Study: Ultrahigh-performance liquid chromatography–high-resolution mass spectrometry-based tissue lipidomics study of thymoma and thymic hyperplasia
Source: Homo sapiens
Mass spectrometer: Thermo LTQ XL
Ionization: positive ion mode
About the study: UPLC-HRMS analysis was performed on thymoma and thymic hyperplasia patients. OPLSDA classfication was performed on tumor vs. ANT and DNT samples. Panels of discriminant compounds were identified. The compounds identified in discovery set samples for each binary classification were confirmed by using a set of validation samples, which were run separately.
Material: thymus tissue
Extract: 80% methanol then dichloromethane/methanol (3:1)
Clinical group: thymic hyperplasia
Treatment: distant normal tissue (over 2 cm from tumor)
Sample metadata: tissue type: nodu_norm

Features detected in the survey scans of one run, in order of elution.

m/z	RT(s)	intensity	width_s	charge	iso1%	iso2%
112.050	929	5.0e3	30	-	-	-
618.397	929	4.1e3	23	-	-	-
187.047	929	4.0e3	24	-	-	-
932.791	930	3.6e4	43	-	-	-
199.997	930	1.1e4	7	-	-	-
894.722	930	9.2e3	29	-	-	-
324.217	930	8.0e3	51	-	-	-
227.165	930	6.8e3	6	-	-	-
284.295	930	5.1e3	39	-	-	-
890.760	930	5.1e3	13	-	-	-
966.234	930	4.9e3	10	-	-	-
812.660	930	4.9e3	8	-	-	-
871.075	930	4.8e3	9	-	-	-
951.804	930	4.7e3	40	-	-	-
339.337	930	4.1e3	12	-	-	-
315.510	930	3.9e3	21	-	-	-
884.703	930	3.7e3	12	-	-	-
934.806	931	1.6e4	41	-	-	-
814.690	931	9.4e3	10	-	-	-
937.746	931	8.4e3	20	-	-	-
762.659	931	7.1e3	15	-	-	-
134.987	931	4.7e3	15	-	-	-
914.779	932	3.3e4	28	-	-	-
862.748	932	2.6e4	32	-	-	-
385.362	932	8.4e3	62	-	-	-
275.278	932	6.8e3	13	-	-	-
796.701	932	4.6e3	32	-	-	-
648.665	932	4.5e3	7	-	-	-
764.639	932	4.4e3	10	-	-	-
791.679	932	3.8e3	15	-	-	-
146.117	932	3.4e3	8	-	-	-
457.399	933	7.1e3	43	-	-	-
953.742	933	4.2e3	16	-	-	-
936.809	933	3.9e3	11	-	-	-
841.688	933	3.9e3	17	-	-	-
933.793	934	1.7e4	57	-	-	-
958.805	934	9.8e3	32	-	-	-
892.783	934	6.6e3	16	-	-	-
384.383	934	6.2e3	16	-	-	-
881.762	934	5.8e3	35	-	-	-
